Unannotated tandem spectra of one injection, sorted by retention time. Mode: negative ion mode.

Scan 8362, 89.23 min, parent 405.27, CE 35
strong (>30%): 387.34
medium (5-30%): 341.34 359.21
weak (<5%): 217.16 312.24 313.45

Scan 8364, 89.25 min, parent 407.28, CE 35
strong (>30%): 389.32
medium (5-30%): 343.37
weak (<5%): 329.37

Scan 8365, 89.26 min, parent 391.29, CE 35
strong (>30%): 345.20 373.28
medium (5-30%): 327.44 374.32
weak (<5%): 299.22 355.11 371.48 372.62

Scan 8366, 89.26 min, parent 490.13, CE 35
strong (>30%): 454.33
medium (5-30%): 443.38 444.40 453.66
weak (<5%): 471.15 472.98

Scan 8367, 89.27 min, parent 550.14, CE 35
strong (>30%): 219.94 454.28
medium (5-30%): 201.83 481.50 494.32 504.41 507.39 513.54 514.34 531.66 532.59 533.36 539.46 545.22

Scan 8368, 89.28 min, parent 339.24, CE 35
strong (>30%): 321.24 323.45
medium (5-30%): 183.04 271.24 285.22 295.22 322.04
weak (<5%): 245.54 277.25 303.51

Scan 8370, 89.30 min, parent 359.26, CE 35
strong (>30%): 341.28
weak (<5%): 343.41

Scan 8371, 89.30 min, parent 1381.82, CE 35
strong (>30%): 1335.74 1381.48
medium (5-30%): 1337.04

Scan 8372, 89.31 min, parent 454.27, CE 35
strong (>30%): 408.47
medium (5-30%): 407.46 436.17
weak (<5%): 435.38

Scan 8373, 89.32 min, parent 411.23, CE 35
strong (>30%): 339.42 357.36 367.05 393.10
medium (5-30%): 281.14 319.28 321.45 341.09 351.36 365.35 370.59 383.70 390.85 395.33

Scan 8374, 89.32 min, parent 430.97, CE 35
strong (>30%): 169.10 281.05 413.11
medium (5-30%): 230.90 285.25 339.35 359.65 384.75 386.28 387.36 394.44 397.15 412.20 413.95

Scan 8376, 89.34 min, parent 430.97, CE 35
strong (>30%): 169.08 281.00 412.85 413.47 431.26
medium (5-30%): 267.20 340.36 342.42 358.94 366.21 384.35 386.55 396.34 411.09

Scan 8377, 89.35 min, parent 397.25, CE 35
strong (>30%): 251.02 335.37 343.33 353.06 379.26
medium (5-30%): 257.26 283.30 325.35 351.40 355.07 360.44 362.01 377.26 380.10

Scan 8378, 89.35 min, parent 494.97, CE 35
strong (>30%): 431.10
medium (5-30%): 476.44
weak (<5%): 456.29

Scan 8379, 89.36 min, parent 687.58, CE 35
strong (>30%): 641.65
medium (5-30%): 372.93 567.00 670.22 671.06
weak (<5%): 531.13 577.73 669.28 687.26

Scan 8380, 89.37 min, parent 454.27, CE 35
strong (>30%): 408.38
medium (5-30%): 407.46 435.68
weak (<5%): 436.37

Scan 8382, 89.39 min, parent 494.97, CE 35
strong (>30%): 431.04
medium (5-30%): 456.34

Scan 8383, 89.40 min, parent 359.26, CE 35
strong (>30%): 341.30

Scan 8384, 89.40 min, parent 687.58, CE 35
strong (>30%): 641.68
medium (5-30%): 595.62 629.28 651.48 671.06 678.97
weak (<5%): 248.81 434.16 560.21 597.21 619.31 640.75 669.20 687.81

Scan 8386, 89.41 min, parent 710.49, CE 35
strong (>30%): 279.33 280.30
medium (5-30%): 387.41 388.31 447.37 536.70 629.82 643.07 664.38 674.61 683.25 692.18 710.85
weak (<5%): 682.05

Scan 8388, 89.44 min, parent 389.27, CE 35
strong (>30%): 371.34
medium (5-30%): 372.40 373.37
weak (<5%): 343.38

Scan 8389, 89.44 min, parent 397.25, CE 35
strong (>30%): 343.37 353.40 379.17 379.99
medium (5-30%): 251.07 264.38 289.29 310.91 313.40 325.46 330.96 333.36 339.51 354.17

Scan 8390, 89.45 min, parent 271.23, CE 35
strong (>30%): 225.17 226.94 253.22
medium (5-30%): 155.30 195.06 213.06 235.27 252.05 255.11
weak (<5%): 209.21 214.11 227.87 241.07

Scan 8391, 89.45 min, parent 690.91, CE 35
strong (>30%): 690.84
medium (5-30%): 357.87 454.44 474.14 536.85 562.56 608.00 623.29 644.83 655.66 663.69 672.97 674.01 687.99

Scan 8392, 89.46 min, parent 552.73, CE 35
strong (>30%): 203.99 221.88 456.29 457.17 507.31 508.30 516.20 535.24
medium (5-30%): 219.94 494.19 509.44 514.41 517.32 552.86

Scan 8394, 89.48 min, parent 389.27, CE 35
strong (>30%): 371.31
medium (5-30%): 343.18 372.32 373.33

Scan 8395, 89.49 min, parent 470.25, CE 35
strong (>30%): 426.20 451.35 452.16 453.18
medium (5-30%): 355.48 402.22 406.05 424.08 425.23 427.46 433.97 435.37 455.43 461.53

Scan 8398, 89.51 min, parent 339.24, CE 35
strong (>30%): 321.29 323.35
medium (5-30%): 183.04 267.13 268.34 271.34 285.16 295.28 311.10
weak (<5%): 277.18 322.02

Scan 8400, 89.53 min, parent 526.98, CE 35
strong (>30%): 443.17 463.12 509.36
medium (5-30%): 418.84 483.12 504.31 508.24
weak (<5%): 239.66 273.01 353.62 437.56 473.03 489.01 498.32

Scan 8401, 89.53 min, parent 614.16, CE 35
strong (>30%): 389.47 481.41 551.45 570.22 585.54 586.53 595.44 596.43 613.80
medium (5-30%): 557.71 567.10 567.84 571.36 591.95

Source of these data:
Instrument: LTQ-FT (Thermo Fisher Scientific)
Sample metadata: blank injection
Data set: LC-MS analysis of parsley
